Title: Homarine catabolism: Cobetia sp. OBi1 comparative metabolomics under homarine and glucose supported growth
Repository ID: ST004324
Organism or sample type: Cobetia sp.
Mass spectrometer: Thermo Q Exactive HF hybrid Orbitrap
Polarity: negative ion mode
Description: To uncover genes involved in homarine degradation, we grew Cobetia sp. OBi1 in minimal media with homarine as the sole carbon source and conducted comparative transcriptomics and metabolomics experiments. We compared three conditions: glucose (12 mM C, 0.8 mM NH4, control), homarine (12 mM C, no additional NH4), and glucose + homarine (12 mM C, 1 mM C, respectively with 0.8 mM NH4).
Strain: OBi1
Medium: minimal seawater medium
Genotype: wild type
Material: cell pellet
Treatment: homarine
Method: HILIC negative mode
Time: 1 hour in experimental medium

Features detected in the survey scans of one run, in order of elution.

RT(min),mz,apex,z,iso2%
14.48,122.035,1.5e5,-,-
14.48,162.067,7.3e4,-,-
14.48,224.906,5.6e4,-,-
14.48,173.046,4.0e4,-,-
14.48,126.991,4.0e4,-,-
14.48,274.897,3.8e4,-,-
14.48,135.030,2.7e4,-,-
14.49,254.991,2.7e5,1,-
14.49,76.003,9.4e4,-,-
14.49,100.003,5.8e4,-,-
14.49,160.051,4.8e4,-,-
14.49,162.078,2.9e4,-,-
14.49,276.973,2.8e4,-,-
14.49,191.057,2.7e4,-,-
14.49,352.959,2.6e4,-,-
14.51,158.046,2.6e4,-,-
14.53,237.125,8.2e4,-,-
14.53,139.050,4.1e4,-,-
14.53,314.889,3.9e4,-,-
14.53,68.024,2.7e4,-,-
14.53,183.067,2.7e4,-,-
14.55,236.912,3.8e4,-,-
14.55,290.968,2.9e4,-,-
14.55,77.968,2.8e4,-,-
14.57,97.040,1.5e5,-,-
14.57,189.040,6.3e4,-,-
14.57,192.911,5.6e4,-,-
14.57,273.002,3.2e4,-,-
14.57,239.140,3.2e4,-,-
14.57,135.067,3.0e4,-,-
14.57,300.980,2.7e4,-,-
14.57,228.089,2.6e4,-,-
14.59,129.018,3.8e4,-,-
14.59,138.030,3.4e4,-,-
14.61,173.009,6.4e4,-,-
14.61,314.878,2.6e4,-,-
14.63,134.894,2.3e5,-,-
14.63,101.023,1.3e5,-,-
14.63,196.923,8.9e4,-,-
14.63,140.977,3.3e4,-,-
14.63,227.456,3.0e4,-,-
14.68,122.035,1.3e5,-,-
14.68,178.062,2.6e4,-,-
14.70,196.885,5.6e4,-,-
14.70,396.805,2.8e4,-,-
14.72,134.894,2.3e5,-,-
14.72,136.891,7.6e4,-,-
14.72,267.073,7.2e4,-,-
14.72,143.915,5.8e4,-,-
14.72,273.884,5.3e4,-,-
14.75,175.024,9.5e4,-,-
14.75,284.268,5.8e4,-,-
14.77,61.998,7.3e4,-,-
14.77,158.892,6.3e4,-,-
14.77,61.005,2.8e4,-,-
14.77,320.851,2.6e4,-,-
14.79,240.871,1.9e5,-,-
14.79,162.893,1.2e5,-,-
14.79,236.870,8.8e4,-,-
14.79,164.895,5.8e4,-,-
14.81,272.884,2.4e5,-,-
14.81,238.870,1.5e5,-,-
14.81,234.872,1.3e5,-,-
14.81,159.893,1.0e5,-,-
14.81,156.894,8.7e4,-,-
14.81,165.019,7.7e4,-,-
14.81,209.009,7.3e4,-,-
14.81,242.873,7.2e4,-,-
14.81,161.893,5.0e4,-,-
14.81,316.848,4.3e4,-,-
14.81,94.004,2.8e4,-,-
14.83,237.871,1.4e5,-,-
14.83,304.061,8.1e4,-,-
14.83,442.018,6.6e4,-,-
14.83,728.229,4.1e4,-,-
14.83,315.849,3.7e4,-,-
14.85,239.872,8.9e4,-,-
14.85,318.848,4.3e4,-,-
14.85,317.849,2.6e4,-,-
14.87,160.892,9.6e4,-,-
14.89,216.909,2.6e5,-,-
14.89,174.937,9.5e4,-,-
14.89,196.885,5.9e4,-,-
14.89,336.859,4.3e4,-,-
14.91,140.993,2.9e4,-,-
14.94,132.867,5.4e4,-,-
14.94,112.003,2.8e4,-,-
14.98,312.850,2.7e4,-,-
14.98,185.010,2.6e4,-,-
15.00,65.997,1.3e5,-,-
15.00,84.019,1.1e5,-,-
15.00,212.017,5.9e4,-,-
15.00,61.008,4.6e4,-,-
15.00,115.050,3.8e4,-,-
15.00,96.044,2.8e4,-,-
15.02,61.001,2.3e5,-,-
15.02,210.059,1.7e5,-,-
15.02,141.000,1.6e5,-,-
15.02,146.024,1.1e5,-,-
15.02,93.019,8.8e4,-,-
